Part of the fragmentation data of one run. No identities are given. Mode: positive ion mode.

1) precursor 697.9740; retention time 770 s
99.118 ... 6
103.041 ... 5
133.087 ... 6
161.028 ... 8
177.126 ... 6
188.096 ... 8
188.108 ... 5
278.942 ... 5
284.116 ... 4
314.751 ... 8
340.255 ... 6
378.221 ... 6
385.170 ... 5
385.254 ... 4
432.346 ... 5
540.383 ... 5
547.344 ... 4
551.305 ... 4
588.815 ... 4
638.869 ... 4
654.491 ... 7
660.391 ... 5
660.893 ... 5
664.435 ... 100
664.944 ... 61
665.436 ... 18
670.949 ... 4
697.971 ... 17

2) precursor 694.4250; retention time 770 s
89.063 ... 47
133.088 ... 61
177.117 ... 48
243.155 ... 14
526.582 ... 18
664.425 ... 16
664.445 ... 41
664.937 ... 100
665.427 ... 20
665.449 ... 88
665.950 ... 33

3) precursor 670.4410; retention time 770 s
642.423 ... 98
642.924 ... 100

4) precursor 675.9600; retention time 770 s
89.056 ... 12
100.118 ... 7
101.063 ... 7
109.068 ... 9
123.120 ... 7
131.071 ... 10
133.084 ... 43
144.078 ... 22
161.135 ... 10
177.108 ... 12
188.100 ... 15
223.882 ... 8
337.014 ... 7
421.231 ... 7
423.226 ... 7
454.385 ... 8
512.940 ... 7
535.183 ... 6
563.416 ... 13
600.424 ... 7
616.870 ... 6
642.433 ... 100
642.901 ... 17
642.926 ... 68
643.419 ... 16
643.442 ... 7

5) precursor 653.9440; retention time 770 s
89.057 ... 39
102.062 ... 32
117.097 ... 43
128.078 ... 40
133.094 ... 33
144.076 ... 100
145.081 ... 65
158.090 ... 24
166.088 ... 35
177.113 ... 30
188.102 ... 37
192.953 ... 65
245.091 ... 28
278.225 ... 27
349.184 ... 33
377.211 ... 46
400.660 ... 24
515.364 ... 38
534.395 ... 26
551.307 ... 26
572.247 ... 44
573.263 ... 41
583.382 ... 29
595.117 ... 30
612.199 ... 30
620.413 ... 91
620.914 ... 88
653.935 ... 35

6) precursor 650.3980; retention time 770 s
89.057 ... 29
89.062 ... 36
117.090 ... 21
133.082 ... 50
133.093 ... 100
155.098 ... 23
161.114 ... 17
161.123 ... 25
202.154 ... 17
221.146 ... 19
265.165 ... 22
549.918 ... 19
620.916 ... 36
621.416 ... 47

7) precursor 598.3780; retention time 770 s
597.541 ... 1
598.346 ... 1
598.396 ... 100
598.436 ... 2
598.600 ... 1

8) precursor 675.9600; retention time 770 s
89.063 ... 13
90.013 ... 6
133.092 ... 8
144.085 ... 29
188.098 ... 7
210.118 ... 13
221.138 ... 6
329.180 ... 6
345.066 ... 11
397.206 ... 7
458.255 ... 8
463.263 ... 18
503.299 ... 6
508.290 ... 7
511.079 ... 9
542.301 ... 7
552.124 ... 8
608.503 ... 7
633.259 ... 7
637.170 ... 7
641.402 ... 6
642.424 ... 100
642.919 ... 93
642.939 ... 32
643.427 ... 16
646.865 ... 6
655.075 ... 7
669.095 ... 6

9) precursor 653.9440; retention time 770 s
87.049 ... 8
133.090 ... 22
144.081 ... 38
145.081 ... 9
166.087 ... 15
188.102 ... 11
238.079 ... 8
277.218 ... 8
283.189 ... 12
333.199 ... 8
385.222 ... 7
396.068 ... 10
427.783 ... 16
465.251 ... 8
551.372 ... 8
563.362 ... 8
571.424 ... 8
583.903 ... 10
618.436 ... 10
620.410 ... 100
620.440 ... 11
620.909 ... 45
621.398 ... 11
628.490 ... 8
645.493 ... 8

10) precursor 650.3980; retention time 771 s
89.061 ... 43
124.089 ... 17
133.084 ... 35
133.091 ... 52
177.116 ... 100
199.137 ... 60
221.136 ... 46
437.709 ... 16
505.406 ... 24
616.378 ... 21
620.396 ... 48
620.422 ... 24
620.900 ... 40
620.918 ... 47
621.411 ... 43
621.922 ... 26

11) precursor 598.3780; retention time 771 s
598.398 ... 100
598.472 ... 1

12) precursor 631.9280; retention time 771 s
89.060 ... 37
89.065 ... 39
121.065 ... 28
122.065 ... 24
125.139 ... 20
131.076 ... 83
133.085 ... 41
133.093 ... 86
144.073 ... 100
166.091 ... 24
188.104 ... 46
209.126 ... 22
233.196 ... 49
255.162 ... 26
277.216 ... 73
277.233 ... 46
301.714 ... 21
332.207 ... 29
367.742 ... 22
385.233 ... 43
443.333 ... 39
471.323 ... 28
512.786 ... 32
590.362 ... 21
597.362 ... 47
598.399 ... 91
598.903 ... 38
601.425 ... 24

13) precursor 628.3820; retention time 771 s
58.041 ... 9
80.051 ... 21
89.061 ... 44
113.059 ... 15
117.087 ... 21
124.079 ... 11
133.086 ... 100
133.094 ... 56
146.096 ... 13
155.105 ... 9
175.090 ... 15
177.113 ... 39
197.224 ... 15
221.136 ... 13
276.159 ... 9
327.217 ... 14
342.346 ... 8
355.091 ... 14
381.466 ... 9
471.998 ... 9
486.355 ... 10
519.321 ... 12
556.417 ... 10
589.151 ... 9
598.407 ... 23
598.898 ... 9
599.409 ... 26
611.748 ... 12

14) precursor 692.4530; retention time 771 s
111.119 ... 20
135.077 ... 16
154.873 ... 17
175.142 ... 29
242.120 ... 28
276.133 ... 18
280.269 ... 28
403.136 ... 21
423.196 ... 26
451.259 ... 19
456.768 ... 20
481.340 ... 18
493.253 ... 16
505.228 ... 24
617.257 ... 16
642.939 ... 40
650.894 ... 25
651.402 ... 25
661.136 ... 19
664.423 ... 73
664.465 ... 79
664.936 ... 100
664.977 ... 16
675.590 ... 36

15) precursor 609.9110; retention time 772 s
89.059 ... 79
103.057 ... 21
113.070 ... 24
113.136 ... 27
133.087 ... 100
136.090 ... 21
144.083 ... 49
153.169 ... 24
157.129 ... 22
165.096 ... 25
177.120 ... 47
233.198 ... 64
277.211 ... 61
277.226 ... 59
327.212 ... 25
357.252 ... 40
365.271 ... 26
377.206 ... 26
413.292 ... 34
421.238 ... 65
513.367 ... 30
553.321 ... 23
556.323 ... 32
576.882 ... 57
577.394 ... 30

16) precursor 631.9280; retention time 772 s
87.046 ... 12
89.024 ... 10
123.941 ... 16
133.088 ... 67
133.094 ... 20
136.092 ... 11
154.127 ... 11
165.098 ... 14
166.093 ... 10
199.107 ... 33
209.120 ... 14
221.141 ... 21
283.207 ... 10
305.166 ... 15
371.319 ... 17
408.117 ... 10
424.213 ... 10
439.225 ... 23
471.334 ... 15
488.349 ... 10
592.393 ... 10
598.383 ... 30
598.400 ... 100
598.631 ... 11
598.893 ... 60
599.399 ... 18

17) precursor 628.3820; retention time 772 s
89.061 ... 63
117.098 ... 51
127.047 ... 43
133.084 ... 82
133.093 ... 79
155.175 ... 21
161.117 ... 21
177.109 ... 17
177.117 ... 26
177.128 ... 17
265.164 ... 25
267.185 ... 25
309.197 ... 29
341.353 ... 18
342.346 ... 17
486.722 ... 19
524.313 ... 19
595.356 ... 17
598.389 ... 100
598.414 ... 54
598.899 ... 74
598.931 ... 22
599.397 ... 84
599.906 ... 39
607.382 ... 17
611.474 ... 20

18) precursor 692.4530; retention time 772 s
86.050 ... 15
117.087 ... 14
117.093 ... 14
144.986 ... 11
406.984 ... 11
435.059 ... 18
475.368 ... 18
488.810 ... 13
507.784 ... 15
511.298 ... 11
517.284 ... 24
541.715 ... 15
551.509 ... 17
576.390 ... 23
592.361 ... 15
617.377 ... 19
620.440 ... 12
620.923 ... 100
621.421 ... 23
625.369 ... 21
650.473 ... 15
656.639 ... 20
663.035 ... 20
664.435 ... 42
664.936 ... 32
670.268 ... 19
670.960 ... 16
674.826 ... 12

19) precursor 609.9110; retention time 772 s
69.072 ... 18
87.050 ... 19
89.066 ... 20
125.021 ... 19
133.087 ... 72
165.092 ... 61
175.091 ... 16
175.110 ... 17
177.112 ... 46
178.134 ... 20
188.101 ... 13
209.129 ... 27
233.193 ... 34
277.218 ... 100
321.237 ... 17
321.256 ... 17
341.340 ... 14
377.223 ... 16
399.200 ... 14
433.778 ... 13
451.245 ... 28
529.381 ... 15
576.388 ... 31
576.887 ... 19
577.387 ... 21
609.914 ... 14

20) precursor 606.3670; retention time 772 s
87.042 ... 12
89.058 ... 25
89.066 ... 20
102.072 ... 17
115.074 ... 9
117.088 ... 30
117.095 ... 20
124.084 ... 8
133.087 ... 100
163.076 ... 10
165.096 ... 13
177.108 ... 20
177.118 ... 30
184.218 ... 13
265.166 ... 8
305.154 ... 8
309.199 ... 11
327.154 ... 8
338.001 ... 8
353.183 ... 8
397.238 ... 8
438.237 ... 8
522.444 ... 15
523.014 ... 8
576.394 ... 13
576.880 ... 63
577.379 ... 25
577.401 ... 17

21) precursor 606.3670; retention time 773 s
87.046 ... 19
89.059 ... 27
89.068 ... 28
117.095 ... 20
125.140 ... 10
133.084 ... 28
133.091 ... 42
161.117 ... 9
177.108 ... 20
177.118 ... 14
221.138 ... 12
339.329 ... 15
360.257 ... 10
385.231 ... 10
409.279 ... 31
435.248 ... 13
444.264 ... 13
491.359 ... 10
504.717 ... 20
532.362 ... 14
560.294 ... 12
565.763 ... 17
576.374 ... 15
576.392 ... 26
576.885 ... 100
577.387 ... 24
577.404 ... 29
577.896 ... 26

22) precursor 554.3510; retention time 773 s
554.370 ... 100

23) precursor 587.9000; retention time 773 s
57.074 ... 33
72.094 ... 25
89.059 ... 37
91.061 ... 50
97.106 ... 29
117.095 ... 43
121.065 ... 45
133.086 ... 59
147.079 ... 43
147.087 ... 50
165.097 ... 97
233.191 ... 39
235.157 ... 28
250.175 ... 24
265.171 ... 33
271.149 ... 42
277.221 ... 79
324.128 ... 46
361.240 ... 27
367.215 ... 32
370.257 ... 28
371.237 ... 31
420.205 ... 25
480.193 ... 24
507.285 ... 26
554.371 ... 100
554.858 ... 39
572.324 ... 35

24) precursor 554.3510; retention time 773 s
554.371 ... 100

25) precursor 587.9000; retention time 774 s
69.068 ... 18
121.068 ... 87
133.091 ... 48
147.082 ... 21
165.092 ... 80
166.093 ... 21
209.114 ... 40
221.106 ... 23
221.149 ... 18
231.083 ... 24
233.190 ... 73
251.138 ... 18
253.030 ... 27
255.170 ... 19
277.219 ... 100
295.126 ... 19
321.235 ... 28
377.215 ... 37
383.293 ... 36
383.315 ... 21
535.545 ... 20
545.377 ... 66
554.380 ... 98
554.875 ... 75
555.396 ... 25
556.228 ... 27
571.440 ... 22
575.801 ... 19

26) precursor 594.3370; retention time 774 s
89.062 ... 79
177.114 ... 100

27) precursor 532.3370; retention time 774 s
532.358 ... 100
532.681 ... 2

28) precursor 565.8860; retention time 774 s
103.075 ... 26
117.097 ... 57
119.056 ... 32
121.060 ... 26
121.092 ... 54
133.049 ... 26
144.931 ... 28
155.184 ... 27
221.103 ... 39
224.177 ... 30
233.193 ... 100
240.962 ... 46
261.164 ... 29
271.150 ... 34
282.319 ... 77
287.158 ... 26
329.141 ... 26
359.266 ... 29
374.177 ... 44
399.283 ... 32
424.227 ... 26
427.377 ... 33
442.818 ... 56
443.798 ... 52
532.361 ... 45
532.872 ... 40
548.351 ... 44
562.845 ... 49

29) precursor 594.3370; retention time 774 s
594.356 ... 100
594.403 ... 1
594.426 ... 1

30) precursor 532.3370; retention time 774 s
532.357 ... 100
532.426 ... 1
532.683 ... 1

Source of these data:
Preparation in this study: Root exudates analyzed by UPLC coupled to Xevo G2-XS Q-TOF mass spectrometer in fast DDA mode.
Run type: pooled QC
Data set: CoverCrop RootExudates LCMS/MS DDA
